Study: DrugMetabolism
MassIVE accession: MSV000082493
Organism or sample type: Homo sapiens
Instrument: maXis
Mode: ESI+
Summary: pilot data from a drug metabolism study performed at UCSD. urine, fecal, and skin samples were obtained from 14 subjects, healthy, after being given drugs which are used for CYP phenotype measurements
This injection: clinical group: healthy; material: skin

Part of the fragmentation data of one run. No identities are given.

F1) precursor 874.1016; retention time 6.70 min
98.106 3
101.094 8
117.087 6
157.124 7
159.134 10
175.132 4
177.103 5
186.124 9
203.112 4
217.177 12
233.173 5
323.233 3
337.112 4
447.288 4
448.295 3
531.238 3
553.964 3
621.426 7
679.455 8
737.497 4
795.536 5
823.545 4
870.678 5
871.123 6
871.632 14
872.115 6
872.594 26
874.104 100

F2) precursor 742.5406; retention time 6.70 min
99.079 21
101.093 57
103.075 16
108.083 57
115.071 64
117.088 88
137.100 14
143.101 12
157.122 14
159.136 28
166.124 19
175.130 100
195.146 20
204.156 13
207.143 13
215.144 11
217.181 59
224.167 12
233.174 40
265.186 13
283.269 17
291.217 29
292.217 10
349.263 17
367.276 16
433.298 19
739.602 13
740.612 13

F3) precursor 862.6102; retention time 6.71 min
81.025 30
99.077 42
101.094 37
115.074 34
117.087 79
157.120 31
159.135 29
175.130 83
186.124 51
215.147 76
217.180 21
233.174 52
236.168 21
244.163 63
273.185 100
302.208 57
302.708 36
331.227 25
447.295 21
505.339 21
563.376 29
679.454 26
737.517 21
738.515 21
795.546 23
858.575 24
859.073 45
859.573 34

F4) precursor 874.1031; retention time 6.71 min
99.078 2
115.071 2
117.087 6
159.136 8
160.140 2
175.130 6
186.124 3
215.144 2
217.175 3
233.172 3
302.706 2
336.276 2
349.265 2
389.246 2
447.297 2
603.409 2
623.792 2
679.459 5
790.691 2
839.483 2
849.231 2
853.594 2
871.123 3
871.633 7
871.684 3
872.126 7
872.585 10
874.106 100

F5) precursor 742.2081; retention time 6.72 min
87.037 11
89.055 12
101.093 29
103.071 11
108.084 34
115.074 34
117.088 100
133.084 29
137.105 26
157.119 20
159.134 31
166.124 21
167.101 10
175.133 80
176.139 11
178.125 13
188.098 10
204.155 13
217.178 28
233.172 45
273.186 10
291.218 30
349.257 19
425.316 10
433.297 16
483.349 12
739.587 18
740.606 15

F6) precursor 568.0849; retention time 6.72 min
87.039 33
99.078 39
108.082 91
115.072 29
117.088 100
137.105 64
157.119 20
166.127 53
175.090 9
175.131 53
221.135 14
233.174 36
291.218 27
299.306 11
310.331 10
327.340 12
349.258 21
368.278 13
407.330 10
411.361 78
412.366 14
485.386 31
486.393 10
529.952 11
565.416 14
565.456 12
565.569 43
566.561 18

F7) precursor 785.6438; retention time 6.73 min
89.058 7
101.092 8
117.088 10
117.109 4
132.099 3
157.120 4
159.134 14
166.091 3
167.134 3
175.134 8
176.132 5
195.147 3
196.158 3
215.149 5
217.178 6
221.138 7
233.174 6
273.194 4
275.223 4
291.214 6
309.283 5
337.105 3
488.829 3
608.581 3
626.568 3
663.467 3
783.593 4
785.648 100

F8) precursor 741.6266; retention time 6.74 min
87.041 11
99.075 13
101.093 17
108.083 18
115.071 23
117.087 100
133.084 16
137.105 33
138.103 7
157.121 24
159.137 30
166.125 8
175.131 84
176.137 14
204.153 16
207.143 9
233.176 35
236.168 12
262.197 9
291.214 14
333.268 8
407.295 9
433.285 8
434.298 8
737.972 9
738.611 12
739.593 14
741.622 86

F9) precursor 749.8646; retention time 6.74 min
89.056 26
99.076 71
101.094 34
115.075 32
117.087 100
118.091 24
133.085 21
137.109 27
157.124 28
159.137 36
166.125 70
167.133 31
175.131 63
195.146 30
204.152 20
207.146 21
215.143 32
217.181 37
233.171 76
273.192 26
279.201 20
283.259 18
291.218 34
349.273 24
619.400 18
621.412 24
737.497 29
748.237 72

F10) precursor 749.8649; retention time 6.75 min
81.025 27
87.038 15
87.076 17
99.075 39
101.095 42
108.081 50
115.072 21
117.087 84
118.092 19
137.105 17
157.117 21
159.135 48
166.124 31
167.135 16
175.134 100
176.135 17
186.124 22
195.144 33
215.151 36
217.178 31
233.173 91
291.217 23
375.929 19
505.348 19
679.464 22
747.476 16
747.984 27
748.235 28

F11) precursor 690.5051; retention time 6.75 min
81.027 63
89.055 32
99.076 43
101.094 57
108.082 81
115.072 43
115.105 22
117.088 98
133.084 27
137.105 53
157.104 38
157.118 42
159.136 56
166.127 39
175.131 100
186.121 43
195.145 24
215.147 46
217.175 33
233.171 49
244.163 25
273.188 36
389.253 25
398.780 34
447.293 24
505.336 22
563.405 37
679.450 22

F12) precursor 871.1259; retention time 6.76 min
83.045 35
89.056 71
101.093 88
117.089 100
157.099 36
159.137 93
175.134 58
186.122 53
217.178 43
233.168 52
244.173 58
269.251 44
273.183 41
291.224 42
321.738 47
564.411 46
621.426 47
679.457 57
717.763 37
737.506 36
749.473 49
767.458 57
852.764 42
867.568 40
868.572 66
868.622 35
869.573 38
871.119 71
